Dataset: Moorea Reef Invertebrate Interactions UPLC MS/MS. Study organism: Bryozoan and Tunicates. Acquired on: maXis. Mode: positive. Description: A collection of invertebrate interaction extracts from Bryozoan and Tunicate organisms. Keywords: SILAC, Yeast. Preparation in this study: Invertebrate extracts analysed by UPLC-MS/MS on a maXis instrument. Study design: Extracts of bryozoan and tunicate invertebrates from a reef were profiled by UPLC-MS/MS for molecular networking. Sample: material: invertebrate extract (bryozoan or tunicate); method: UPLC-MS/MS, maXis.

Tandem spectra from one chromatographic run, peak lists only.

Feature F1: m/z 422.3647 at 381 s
78.9939 8
123.0453 7
170.0768 7
238.1089 7
256.2600 10
338.1353 7
348.2702 7
357.3501 12
374.3885 7
422.3609 100

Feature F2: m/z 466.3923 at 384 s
98.0616 4
150.0649 4
168.0777 11
217.0514 4
327.2854 10
355.2702 4
369.0397 4
392.8293 4
419.1779 6
466.3867 100

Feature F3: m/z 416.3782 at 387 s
132.1006 49
210.9709 34
236.0199 34
284.8778 42
324.3238 100
325.3334 45
336.3085 51
368.3472 88
369.3582 41
416.3753 51

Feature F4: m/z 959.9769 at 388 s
111.0424 33
204.0851 38
452.3223 44
482.3528 100
566.3176 34
688.3168 37
735.9198 41
824.1360 42
851.6609 51
914.5516 37

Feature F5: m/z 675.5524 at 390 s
135.0003 15
156.0405 27
264.2659 65
331.2225 17
502.5044 44
503.4986 21
520.5085 100
521.5148 54
536.5086 25
626.7205 16

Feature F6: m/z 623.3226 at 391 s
205.0897 30
239.1047 33
283.0181 67
341.3058 89
342.3057 37
391.2149 32
415.1181 33
443.2476 63
444.2513 58
623.3199 100

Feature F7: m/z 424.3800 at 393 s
149.0965 29
240.1082 27
249.2139 28
250.0592 32
256.2653 29
310.1326 28
342.2701 36
351.3297 28
367.1164 27
424.3766 100

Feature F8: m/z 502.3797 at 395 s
122.1580 13
200.0256 13
200.2018 100
200.2441 14
201.2013 22
273.2586 19
297.1471 14
315.1830 15
445.2624 17
448.7978 14

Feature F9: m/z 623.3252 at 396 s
122.8999 18
184.0698 19
283.0211 100
284.0217 41
288.9212 26
301.0131 20
341.3038 82
342.3135 27
459.7300 19
605.3304 20

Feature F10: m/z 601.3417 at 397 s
93.0689 12
125.1392 13
133.0866 13
155.0091 22
165.0897 13
301.1434 38
341.3033 100
342.3057 40
457.1705 12
484.8148 15

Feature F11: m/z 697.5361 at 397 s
104.1079 26
140.0474 28
356.9101 26
525.0532 25
542.4988 80
544.5043 46
640.2659 29
640.4634 100
641.4785 38
642.4621 28

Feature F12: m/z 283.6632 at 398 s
68.0773 46
118.9239 67
119.0844 55
137.0064 76
141.1273 46
153.0043 100
154.9414 46
192.9579 70
224.9245 55
268.2654 46

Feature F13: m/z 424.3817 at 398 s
218.0837 37
257.0708 36
263.9082 40
309.1172 35
342.9544 35
345.2197 40
377.1529 54
389.8541 36
390.3648 35
424.3761 100

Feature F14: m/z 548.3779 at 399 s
104.1050 56
144.0176 18
184.0718 100
256.2637 33
258.1215 23
365.3246 15
367.3223 24
400.2114 16
448.2329 14
487.2791 16

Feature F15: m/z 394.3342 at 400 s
117.0702 85
133.0637 82
136.9227 90
140.9149 88
166.0699 87
225.0887 92
236.2344 80
241.0984 80
256.2626 100
330.1082 98

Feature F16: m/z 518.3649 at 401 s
104.1078 28
115.0817 24
166.8552 27
184.0671 29
219.1744 34
317.1562 28
348.9774 25
356.7711 26
459.2903 100
460.2906 45

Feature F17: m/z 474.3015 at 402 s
104.1038 26
143.0501 16
176.9911 100
177.9918 15
198.1030 22
199.0925 17
413.2374 23
428.1041 18
431.2501 46
432.2497 24

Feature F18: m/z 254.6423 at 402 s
97.0635 53
170.0120 51
176.0185 40
180.9474 48
184.0562 43
195.9060 48
200.9236 40
234.9482 100
252.9388 43
253.0242 41

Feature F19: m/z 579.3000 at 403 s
155.0137 19
184.0643 11
298.3030 12
301.1402 100
302.1447 22
320.1601 14
391.1006 12
460.8398 13
490.2245 18
508.2455 12

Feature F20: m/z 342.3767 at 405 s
156.1735 8
174.1838 20
212.2389 5
230.2484 16
231.2497 11
298.3481 5
316.9898 5
324.3637 5
335.0018 5
342.3740 100

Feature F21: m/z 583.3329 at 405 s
155.0107 100
192.1717 18
211.1438 28
213.1398 23
301.1377 35
302.1492 18
342.2990 18
402.8543 19
526.3353 18
532.7384 19

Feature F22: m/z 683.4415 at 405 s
281.2748 12
376.2503 11
440.0431 11
532.6328 11
542.5017 24
543.4937 24
565.0178 11
639.2775 25
642.3167 13
683.4328 100

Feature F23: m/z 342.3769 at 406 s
136.9248 18
174.1835 100
212.2327 42
221.2115 20
230.2479 45
231.2457 28
269.3059 20
286.3064 19
324.3623 24
325.3654 37

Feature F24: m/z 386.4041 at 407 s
212.2366 37
228.2209 25
270.2827 25
285.2345 26
290.8854 24
317.8508 25
320.8883 27
324.3609 100
366.3963 33
384.3842 34

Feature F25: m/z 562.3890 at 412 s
184.0742 45
220.9303 28
226.9454 28
238.0351 31
286.2886 26
286.3438 26
362.8941 32
370.8906 32
503.3052 100
513.2745 29

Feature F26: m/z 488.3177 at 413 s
145.9996 29
176.9910 42
195.0020 16
356.6548 17
365.3059 16
370.1714 16
404.2764 19
445.2682 100
446.2701 29
447.8668 23

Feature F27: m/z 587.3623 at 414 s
98.9826 48
99.1142 35
109.0396 27
217.1246 29
235.1200 28
261.0368 100
327.3208 55
399.0069 28
423.4054 30
503.2484 69

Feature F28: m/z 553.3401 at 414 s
104.1065 24
106.0478 13
111.1138 13
184.0705 41
185.0768 15
256.2605 12
367.3202 100
368.3219 28
380.3088 12
551.3503 19

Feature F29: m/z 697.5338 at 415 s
178.0303 30
376.2308 33
441.2704 29
442.3280 29
542.4881 29
543.4907 39
544.4253 36
640.4619 100
641.4641 37
695.4433 34

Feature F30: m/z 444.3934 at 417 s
47.9240 27
109.0999 23
160.0736 43
175.9739 25
284.2973 100
297.2809 25
331.1320 22
352.2065 25
427.4095 33
444.3912 44
